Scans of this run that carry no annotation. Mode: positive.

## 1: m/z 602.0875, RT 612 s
99.0821 287
117.0911 517
175.1340 293
233.1756 224
313.2012 600
342.2204 223
351.2265 431
371.2447 242
380.2463 629
389.2523 999
400.2619 217
409.2707 560
409.7692 220
438.2900 781
438.7930 286
447.2943 880
467.3138 575
467.8139 238
505.3371 608
506.3413 236
525.3535 249
563.3794 328

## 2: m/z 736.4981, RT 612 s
99.0793 26
115.0774 20
117.0910 62
133.0859 30
157.1229 22
175.1334 24
186.1258 23
233.1743 32
313.1972 20
380.2509 22
389.2529 31
409.2663 26
409.7621 20
425.2649 22
447.2942 40
505.3394 27
512.3301 41
541.3409 28
621.4171 30
657.4286 21
679.4615 29
736.4976 999

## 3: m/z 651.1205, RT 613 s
117.0903 884
186.1234 436
233.1765 467
351.2269 502
361.2220 590
366.2337 500
380.2449 434
389.2538 772
395.2558 690
409.2684 665
419.2634 999
424.2751 676
424.7737 518
438.2872 547
447.2926 839
453.2959 635
453.7960 466
477.3069 569
482.3152 527
496.3349 492
511.3336 430
540.3580 488

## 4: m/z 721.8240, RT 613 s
99.0807 23
108.0871 24
115.0753 27
117.0897 45
175.1344 26
233.1778 45
374.2316 23
403.7503 21
405.2451 25
409.2699 26
419.2619 24
432.2699 28
447.2963 41
461.2889 22
490.3070 26
491.3230 22
505.3380 28
519.8386 27
609.3824 22
679.4626 24
709.4743 23
721.8218 999

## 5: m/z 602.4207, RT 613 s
117.0928 686
175.1336 356
186.1251 257
233.1779 504
313.1953 265
331.2089 318
342.2218 293
351.2222 373
371.2432 344
380.2461 707
380.7494 358
389.2507 888
409.2682 699
409.7671 417
429.2819 260
438.2893 341
438.7947 310
447.2959 999
467.3063 572
505.3349 496
525.3577 270
563.3803 341

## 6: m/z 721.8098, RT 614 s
108.0834 35
117.0883 46
133.0839 48
175.1303 35
233.1706 21
389.2433 22
403.2395 17
419.2584 19
432.2597 29
438.2753 21
447.2846 41
461.2832 24
468.2903 21
490.3035 21
504.3162 19
505.3263 30
563.3658 17
577.3666 16
621.4109 17
665.4279 23
679.4498 23
721.8083 999

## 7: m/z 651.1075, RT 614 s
115.0729 408
117.0896 428
175.1314 414
197.1145 380
233.1702 719
337.2040 408
361.2162 466
366.2245 432
389.2468 588
395.2433 665
395.7501 410
409.2596 480
419.2570 563
424.2631 646
447.2851 999
453.2843 493
460.2903 353
467.3011 553
477.3009 384
482.3051 401
505.3252 440
621.4115 358

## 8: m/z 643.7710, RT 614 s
87.0414 416
108.0843 709
115.0739 689
117.0905 999
157.1194 534
175.1317 826
186.1199 434
233.1718 506
313.1930 541
331.2015 444
375.2307 470
389.2464 735
419.2599 387
431.2707 486
433.2708 471
447.2847 930
477.2956 457
491.3129 712
505.3330 598
549.3526 445
563.3667 692
621.4112 738

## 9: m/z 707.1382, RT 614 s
108.0834 36
115.0730 35
117.0893 64
157.1217 29
175.1309 34
186.1189 19
233.1707 24
347.1985 22
389.2450 24
439.2734 25
447.2879 20
449.2648 20
482.3076 21
505.3253 21
511.8288 21
563.3663 22
593.3762 19
621.4113 24
623.3950 21
651.4161 23
679.4525 22
707.1326 999

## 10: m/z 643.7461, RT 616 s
108.0806 28
115.0712 34
117.0872 32
157.0951 28
175.1275 25
233.1652 32
331.1919 31
351.2063 25
389.2351 60
402.2386 43
409.2472 25
433.2558 26
447.2733 77
448.2787 30
460.2824 36
489.2991 27
491.2990 33
505.3114 41
563.3563 27
621.3956 30
622.3809 28
643.7427 999

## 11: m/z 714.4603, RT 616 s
115.0720 488
117.0863 577
133.0796 444
151.0788 754
175.1262 610
319.1595 490
389.2359 566
403.2311 606
409.2478 685
432.2502 748
433.2600 464
435.2379 470
438.2665 659
447.2729 506
461.2728 701
461.7719 616
467.2864 462
519.3072 999
621.3854 551
658.4213 494
667.3975 538
712.4360 488

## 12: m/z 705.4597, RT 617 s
108.0810 571
117.0865 777
133.0796 462
175.1268 493
177.1065 517
313.1859 734
381.2207 537
389.2319 999
391.2128 548
409.2512 523
410.2390 627
438.2667 492
439.2625 480
447.2710 820
449.2511 460
468.2791 546
497.3004 461
505.3134 670
563.3530 591
565.3262 494
621.3904 513
681.4163 573

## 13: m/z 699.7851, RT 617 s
115.0698 537
117.0855 999
133.0814 537
175.1259 591
381.2233 978
389.2334 877
391.2151 509
409.2494 563
410.2350 489
410.7393 643
417.2456 542
439.2545 660
439.7586 476
447.2716 893
449.2561 476
468.2766 964
468.7787 509
497.8019 544
505.3123 634
563.3489 480
621.3915 657
643.7461 780

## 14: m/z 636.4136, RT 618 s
115.0702 441
117.0846 909
313.1842 633
351.2087 685
373.2206 766
375.2178 424
380.2294 627
389.2319 922
402.2392 999
409.2492 529
431.2614 424
433.2574 999
438.2673 671
447.2723 886
460.2792 639
460.7876 553
467.2833 539
489.2938 831
491.2950 806
505.3124 639
549.3353 418
563.3453 553

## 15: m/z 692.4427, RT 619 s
87.0403 22
108.0802 44
117.0872 58
157.1152 31
175.1265 45
233.1651 27
347.1920 22
380.2262 19
389.2367 34
405.2303 22
417.2476 31
433.2565 26
438.2713 24
445.2612 19
447.2735 30
504.3083 21
505.3116 36
533.3287 22
563.3499 30
621.3906 21
679.4348 20
692.4394 999

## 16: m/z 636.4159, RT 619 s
87.0403 375
117.0876 709
157.1171 410
175.1260 680
344.2085 450
373.2230 627
375.2218 999
380.7268 449
389.2331 612
402.2399 541
409.2506 840
431.2624 561
433.2597 622
438.2699 366
447.2747 879
460.2850 371
460.7876 438
489.2971 674
491.2975 651
496.3083 357
496.8134 377
505.3138 506

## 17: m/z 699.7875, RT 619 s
117.0862 999
175.1255 651
177.1060 529
352.2022 561
381.2205 501
389.2367 906
391.2151 663
409.2509 475
410.2436 788
438.2664 584
439.2639 539
447.2738 851
449.2549 466
467.2863 484
468.2792 782
468.7797 542
497.2979 986
505.3130 467
507.2992 462
526.3195 542
563.3500 520
621.3940 512

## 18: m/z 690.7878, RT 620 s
108.0805 425
117.0851 475
175.1269 516
186.1159 362
233.1692 394
371.2231 365
389.2333 663
405.2282 414
409.2500 450
417.2501 334
438.2678 461
446.2675 513
447.2745 999
467.2888 315
475.2830 366
475.7873 292
504.3064 338
505.3143 452
533.3213 400
563.3533 528
621.3958 422
679.4326 322

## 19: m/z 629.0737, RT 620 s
108.0817 19
115.0733 21
117.0876 35
175.1274 33
233.1656 24
313.1873 23
331.1979 28
351.2124 27
371.2257 20
380.2343 24
389.2364 59
409.2527 34
429.2690 22
438.2714 44
438.7736 21
447.2762 48
467.2895 28
505.3161 46
563.3560 55
564.3638 21
621.3962 46
629.0710 999

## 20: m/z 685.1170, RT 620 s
117.0874 633
186.1170 497
233.1664 623
313.1860 525
359.2094 585
371.2261 667
388.2277 820
395.2372 690
405.2296 992
409.2513 570
417.2481 871
438.2728 533
446.2685 950
447.2732 999
463.2730 546
467.2879 500
475.2866 999
475.7924 523
504.3078 703
505.3136 665
579.3486 507
679.4354 546

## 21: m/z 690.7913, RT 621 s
108.0817 569
117.0853 873
313.1878 524
331.2018 623
380.2322 727
389.2376 999
405.2310 536
409.2493 885
417.2509 597
417.7487 711
438.2718 595
446.2665 882
447.2775 926
463.2732 821
475.7935 511
504.3088 618
505.3157 773
521.3095 517
563.3582 646
621.3962 719
637.3949 533
679.4377 673

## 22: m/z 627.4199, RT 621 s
108.0808 194
117.0861 323
175.1260 296
313.1900 203
331.1966 214
351.2097 210
371.2248 259
380.2314 340
389.2373 579
390.2375 223
409.2497 191
438.2712 359
447.2748 999
448.2805 379
467.2919 282
505.3137 809
525.3328 177
554.3565 271
563.3591 412
621.3945 583
622.3953 240
624.0096 185

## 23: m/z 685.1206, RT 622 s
117.0872 817
175.1279 653
233.1666 484
331.2023 439
359.2117 697
380.2330 598
380.7343 448
388.2323 615
389.2382 659
405.2316 926
409.2610 461
417.2533 848
438.2774 702
446.2733 999
447.2797 673
463.2742 580
467.2924 827
475.2867 484
496.3190 551
504.3083 907
505.3210 726
563.3589 470

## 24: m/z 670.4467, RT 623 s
117.0881 999
175.1284 770
233.1685 423
322.1955 400
361.2104 402
366.2192 390
380.2325 376
389.2411 898
395.2405 600
409.2562 657
419.2487 810
424.2587 793
447.2817 492
453.2813 564
467.3009 519
477.2918 465
482.2993 733
496.3148 546
505.3214 425
535.3296 408
540.3405 421
651.4116 380

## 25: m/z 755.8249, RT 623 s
108.0846 24
115.0732 27
117.0881 27
133.0824 34
175.1268 26
177.1099 24
367.2108 28
380.7362 30
389.2442 29
396.2331 26
425.2544 35
447.2778 40
467.2963 27
491.3050 27
496.3139 25
512.3101 27
563.3669 23
621.4191 23
678.1149 32
679.4286 27
737.4899 35
755.8250 999

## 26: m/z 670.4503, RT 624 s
117.0879 600
186.1226 408
313.1886 418
337.2003 480
361.2122 552
366.2228 573
380.2347 531
389.2436 746
395.2410 423
409.2589 623
419.2516 985
424.2614 642
438.2741 817
447.2816 712
453.2828 621
453.7805 446
467.2971 522
477.2944 620
482.3031 999
505.3230 425
511.3224 439
563.3629 441

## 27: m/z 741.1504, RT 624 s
87.0441 22
117.0870 41
175.1296 27
186.1198 27
380.2292 22
388.2390 21
388.7311 22
417.2539 36
431.2688 27
446.7787 21
447.2785 28
453.2753 22
475.2956 23
475.7985 33
497.3044 22
504.3114 22
505.3177 33
518.3289 38
547.3412 26
692.4500 23
737.4828 23
741.1486 999

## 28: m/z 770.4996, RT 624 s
117.0883 45
133.0826 45
144.0763 39
157.1169 60
175.1264 50
390.2179 43
409.2552 52
418.2426 41
447.2606 56
467.3012 72
476.2815 73
505.3130 52
534.3339 33
621.4056 34
679.4442 39
692.4394 41
726.1441 75
726.4814 49
726.8131 33
737.4881 50
740.7974 45
770.4987 999

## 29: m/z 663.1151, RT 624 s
99.0770 324
108.0829 577
115.0735 316
117.0889 999
157.1188 663
175.1295 401
233.1709 344
331.2025 251
371.2357 276
389.2424 773
419.2514 245
433.2708 410
437.7737 241
447.2793 360
458.2967 294
477.2860 283
489.8033 282
491.3068 359
505.3238 580
563.3564 289
621.4114 292
622.4187 241

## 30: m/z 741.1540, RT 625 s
99.0783 17
115.0732 18
117.0887 26
157.1211 16
175.1304 18
186.1216 16
345.1966 16
351.2173 17
377.2057 16
389.2441 21
432.2647 18
438.7732 20
439.2674 17
447.2846 30
503.3066 16
519.3186 24
519.8233 18
526.3466 17
549.3472 22
563.3727 19
621.4043 20
741.1528 999

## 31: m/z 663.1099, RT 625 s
108.0830 30
117.0886 87
175.1286 71
186.1204 42
197.1145 32
233.1707 29
313.1884 28
389.2431 43
390.2510 30
402.2442 30
409.2577 29
431.2721 29
433.2686 41
438.2765 31
447.2834 55
448.2905 33
460.2895 37
491.3104 34
505.3210 42
549.3451 30
621.4100 36
663.1045 999

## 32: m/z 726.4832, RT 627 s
99.0795 21
117.0893 44
175.1309 41
233.1699 20
371.2388 21
409.2654 17
410.2558 29
417.2525 19
424.2676 18
438.2767 19
447.2885 27
449.2650 24
460.2978 24
482.8104 17
491.3177 20
497.3177 19
505.3217 20
526.3326 19
563.3681 23
677.7821 19
678.1240 18
726.4808 999

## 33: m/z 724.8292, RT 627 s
99.0794 581
117.0887 898
175.1319 556
233.1721 605
361.2182 552
371.2355 556
380.2387 534
381.2315 542
388.2419 886
389.2469 999
439.2720 764
447.2864 925
453.2815 536
468.2963 770
497.3128 632
505.3271 729
526.3307 738
555.8586 531
621.4077 649
677.4467 830
677.7841 902
679.4518 614

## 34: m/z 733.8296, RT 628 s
99.0792 464
157.1205 349
175.1297 373
186.1197 358
319.1719 414
377.2109 491
403.2471 349
432.7654 328
438.2853 361
439.2749 317
461.2873 340
461.7895 379
490.3055 429
493.2871 323
505.3282 415
519.8280 527
577.3764 417
668.4135 320
677.4504 426
677.7808 999
678.1131 467
678.4510 347

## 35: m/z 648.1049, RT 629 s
108.0828 35
115.0750 40
117.0893 77
175.1319 76
186.1268 33
233.1755 36
331.2059 44
351.2171 32
380.2419 43
389.2492 65
409.2644 53
437.2737 30
438.2822 41
447.2878 86
467.3088 44
496.3249 41
503.3138 31
505.3286 58
563.3726 41
564.3830 37
621.4095 46
648.1000 999

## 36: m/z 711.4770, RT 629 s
115.0745 26
117.0899 49
137.1075 25
157.1209 22
175.1311 37
375.2287 27
431.2756 30
433.2727 22
446.7831 25
447.2900 58
503.3136 27
505.3315 32
563.3715 29
621.4155 23
637.4125 26
662.7684 22
663.1133 32
663.4506 27
679.4514 26
695.4523 21
709.4622 21
711.4728 999

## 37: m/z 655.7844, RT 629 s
117.0902 811
313.1965 619
371.2396 552
373.2331 840
375.2328 806
380.2433 454
389.2477 662
402.2579 862
409.2633 742
429.2798 466
431.2760 960
431.7762 521
433.2720 791
438.2819 827
447.2891 891
460.2973 637
467.2983 999
467.8026 669
489.3143 929
491.3157 602
518.3438 518
549.3552 509

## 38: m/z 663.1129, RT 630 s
117.0909 16
317.1876 16
351.2224 19
373.2338 18
375.2333 15
389.2523 18
402.2578 20
409.7621 18
433.2756 23
438.2867 20
447.2881 30
460.3002 30
460.7973 18
467.3084 15
489.8192 17
491.3162 22
505.3315 30
549.3579 18
563.3733 24
607.3978 26
621.4196 15
663.1124 999

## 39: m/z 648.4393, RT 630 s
108.0846 22
115.0734 24
117.0899 29
175.1323 26
186.1232 31
233.1749 18
313.1946 32
331.2061 19
380.2440 36
389.2491 53
409.2629 49
409.7634 19
438.2860 26
447.2901 77
467.3013 34
467.8057 20
496.3256 30
505.3338 42
525.8525 20
563.3726 38
621.4142 55
648.4373 999

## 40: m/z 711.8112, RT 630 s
157.1237 17
175.1327 26
351.2225 16
380.2425 20
388.2420 18
389.2479 27
409.2648 36
417.2590 17
433.2702 21
446.2782 21
447.2859 30
463.2881 29
475.3025 24
477.3005 17
504.3228 18
505.3320 16
533.3376 21
563.3742 16
621.4124 21
663.1154 16
679.4487 20
711.8097 999

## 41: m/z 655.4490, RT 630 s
115.0759 569
117.0900 555
371.2423 377
375.2340 654
380.2413 722
389.2494 632
402.2554 642
402.7604 492
409.2627 999
431.2816 410
433.2722 481
438.2844 931
438.7875 592
447.2879 691
460.2974 686
460.7958 538
467.3025 394
467.8058 349
491.3163 463
505.3292 724
518.3433 370
518.8447 538

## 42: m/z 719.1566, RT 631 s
117.0900 589
175.1329 774
233.1736 479
313.1965 457
352.2122 637
380.2400 486
381.2316 500
389.2500 999
391.2268 552
409.2684 469
410.7575 432
438.2846 633
439.2739 632
446.2885 540
449.2690 552
467.3019 674
468.7986 637
505.3307 530
662.7758 623
663.1116 985
663.4410 542
681.4376 520

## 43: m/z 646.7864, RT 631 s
117.0907 516
175.1329 389
186.1230 467
331.2094 433
351.2234 366
371.2379 420
380.2459 647
389.2499 797
409.2658 625
409.7656 423
429.2818 360
438.2852 905
447.2896 999
448.2950 388
467.3057 663
467.8091 341
496.3240 495
496.8259 351
505.3321 759
563.3717 738
621.4200 784
622.4158 363

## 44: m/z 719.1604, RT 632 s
117.0895 536
175.1314 429
177.1130 676
233.1748 547
380.2404 540
409.2655 717
410.2558 545
433.2794 390
438.2852 439
439.2696 999
468.2968 448
497.3198 728
526.3409 501
526.8372 454
555.3589 433
563.3773 614
648.4352 385
662.7821 846
663.1159 971
663.4442 693
696.8061 398
697.4733 792

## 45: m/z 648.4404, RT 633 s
117.0901 23
313.2001 19
331.2086 25
351.2210 32
371.2386 20
380.2465 21
389.2489 57
409.2644 25
409.7712 23
438.2879 35
438.7888 18
447.2919 51
448.2939 18
467.3059 27
467.8133 17
496.3260 25
505.3326 35
563.3742 34
621.4196 44
622.4191 19
645.6682 21
648.4407 999

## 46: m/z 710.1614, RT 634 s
117.0917 440
373.2412 524
380.2460 710
388.2410 572
389.2502 869
405.2431 549
409.2647 468
417.2643 432
446.2820 538
447.2894 999
467.3055 392
475.3050 520
504.3253 510
504.8282 525
505.3315 649
521.3297 468
563.3779 521
579.3739 404
663.1094 409
679.4617 465
695.4478 539
706.7988 535

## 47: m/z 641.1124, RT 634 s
117.0908 390
313.1964 373
331.2084 524
351.2245 462
371.2376 463
380.2451 679
389.2502 644
390.2537 299
409.2658 622
429.2801 287
438.2853 953
438.7867 314
447.2919 834
467.3049 999
467.8073 347
496.3302 399
505.3333 535
524.3478 306
525.3458 347
563.3724 391
583.3931 327
621.4180 276

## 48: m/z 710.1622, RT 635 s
99.0800 477
175.1335 456
375.2388 474
380.2470 455
389.2503 851
405.2455 466
409.2651 800
417.2631 726
438.2837 689
446.2834 703
447.2916 999
463.2868 450
467.3138 472
475.3082 768
504.3251 564
505.3305 599
521.3245 560
562.3729 621
563.3788 548
621.4182 686
679.4606 652
707.1334 593

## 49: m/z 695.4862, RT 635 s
117.0906 534
175.1345 543
361.2191 648
366.2280 422
389.2496 692
419.2609 406
424.2696 509
438.2882 680
447.2931 537
453.2921 625
453.7913 436
467.3116 491
477.3019 651
496.3302 405
505.3358 441
511.3304 540
535.3459 500
563.3774 589
621.4189 581
648.1050 999
648.4360 387
679.4606 552

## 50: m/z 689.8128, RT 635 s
117.0907 453
313.1986 603
361.2216 353
366.2294 478
380.2471 359
389.2525 406
395.2480 545
409.2694 463
419.2633 485
424.2738 654
447.2900 637
453.2958 757
477.3036 391
482.3174 651
482.8213 316
496.3214 369
511.3330 999
540.3564 401
554.3647 417
593.3986 314
648.1098 401
648.4395 479

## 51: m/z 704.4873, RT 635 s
151.0955 215
157.1021 275
175.1360 184
388.2439 235
389.2520 255
405.2411 314
409.2661 196
409.7644 188
417.2654 480
446.2818 314
447.2900 199
463.2849 186
475.3024 182
475.8110 206
496.3184 305
505.3370 208
533.3431 181
648.1032 599
648.4382 999
648.7728 455
649.1078 181
682.4657 192

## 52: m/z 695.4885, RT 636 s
117.0913 771
201.1321 441
361.2186 594
389.2506 999
395.2477 715
409.2676 483
419.2624 636
424.2758 565
431.2758 648
438.7889 530
447.2939 740
453.2933 635
477.3022 706
505.3313 686
511.3349 616
563.3784 559
621.4204 487
648.1047 760
648.4408 686
648.7770 516
679.4651 647
693.4645 467

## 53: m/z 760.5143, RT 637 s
117.0904 24
233.1773 28
350.2164 30
389.2562 24
432.2732 26
433.2700 23
438.7906 24
439.7922 23
446.7878 25
447.2923 22
460.3011 26
475.3076 26
496.3282 36
497.3209 34
563.3821 24
648.0972 35
679.4635 26
711.4784 39
711.8215 28
712.1564 38
712.4891 27
760.5150 999

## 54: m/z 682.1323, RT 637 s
108.0849 41
117.0929 44
157.1232 30
175.1332 30
186.1223 26
313.1974 28
375.2365 36
380.2473 39
389.2495 47
433.2772 36
438.2871 30
447.2921 67
460.2959 33
460.8120 27
489.3235 28
505.3361 43
547.3657 27
554.3731 30
563.3729 35
679.1934 27
679.4564 32
682.1300 999

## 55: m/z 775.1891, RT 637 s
117.0893 45
133.0850 26
157.1224 37
351.2208 22
389.2458 29
396.2451 32
409.2701 58
430.2868 22
467.3077 29
483.3039 28
483.8069 26
496.3290 24
512.3188 42
518.3528 25
541.8501 29
563.3745 33
577.3691 34
653.4104 32
696.8022 49
697.1325 40
737.4988 29
775.1915 999

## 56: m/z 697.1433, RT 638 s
117.0906 21
337.2086 14
366.2296 21
380.2482 27
389.2542 25
395.2543 21
409.2686 23
419.2632 19
424.2755 29
433.2775 15
447.2923 21
453.2942 25
453.7953 16
467.3121 17
482.3181 20
489.3267 16
505.3375 17
511.3376 19
535.3462 14
648.4448 13
679.4645 19
697.1433 999

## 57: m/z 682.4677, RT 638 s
117.0914 25
351.2216 20
375.2383 38
380.2476 38
389.2527 23
402.2602 23
431.2805 29
431.7886 20
433.2815 26
447.2963 28
460.3026 30
467.3084 24
489.8282 19
491.3243 28
505.3387 38
518.3473 19
525.3572 19
563.3790 37
607.4092 23
621.4200 21
679.4612 29
682.4669 999

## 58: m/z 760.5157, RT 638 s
117.0918 20
175.1339 18
345.2097 17
381.2360 16
403.2463 18
403.7525 21
409.2647 22
410.2578 17
419.2626 19
453.2950 21
461.2917 27
468.8044 18
519.3300 22
525.3576 17
563.3828 18
577.3792 23
606.8914 19
607.4079 17
664.4283 18
679.4647 16
723.4769 17
760.5175 999

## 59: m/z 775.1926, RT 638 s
117.0921 62
133.0880 33
175.1358 32
396.2449 33
396.7456 42
431.2912 32
454.2802 46
505.3353 32
512.3303 36
512.8237 36
541.3430 35
595.3610 33
599.3903 37
599.8934 32
621.4229 33
679.4702 34
682.1248 31
682.8013 33
711.4543 33
731.1671 35
769.4882 37
775.1937 999

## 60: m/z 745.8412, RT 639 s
177.1162 22
323.1999 19
352.2156 25
373.2354 24
381.2406 16
402.2627 17
405.2421 19
409.2680 27
410.2580 28
410.7543 17
417.2680 23
419.2598 21
424.2784 21
497.3238 19
526.3374 23
612.4236 17
623.3979 23
695.4540 17
696.8069 28
697.1406 38
697.4819 44
745.8419 999

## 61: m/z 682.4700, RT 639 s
351.2302 16
373.2393 20
375.2395 17
380.2485 15
389.2554 24
402.2606 18
409.2715 20
431.2792 28
433.2789 27
438.2928 15
447.2972 21
460.3041 23
467.3097 22
489.3242 18
505.3378 28
518.3470 19
563.3797 17
564.3813 15
607.4103 16
665.4456 14
679.4640 18
682.4688 999

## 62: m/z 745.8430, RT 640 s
186.1250 16
197.1177 22
380.2449 19
381.2415 31
395.2483 17
402.2620 16
409.2720 19
410.2572 21
417.7692 16
438.2924 18
449.2710 22
453.2972 17
482.3114 16
505.3434 19
563.3818 17
584.3885 26
621.4200 17
696.8076 17
697.1447 25
697.4768 16
737.4974 16
745.8426 999

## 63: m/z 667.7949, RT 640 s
108.0857 33
117.0912 67
137.1100 41
157.1212 30
175.1355 36
186.1240 31
255.1594 34
273.1864 33
313.2007 37
331.2172 33
351.2282 32
389.2533 62
409.2710 55
409.7731 31
447.2969 47
467.3089 57
496.3367 47
505.3391 49
525.3508 41
563.3784 45
621.4219 57
667.7939 999

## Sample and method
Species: Mus musculus
Mass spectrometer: maXis
Study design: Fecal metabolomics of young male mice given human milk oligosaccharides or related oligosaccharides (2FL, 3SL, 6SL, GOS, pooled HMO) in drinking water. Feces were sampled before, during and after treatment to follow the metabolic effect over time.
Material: feces
Treatment: drinking water only (control)
Time: day after treatment: d17
Method: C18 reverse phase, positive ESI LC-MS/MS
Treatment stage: Post-treatment
Repository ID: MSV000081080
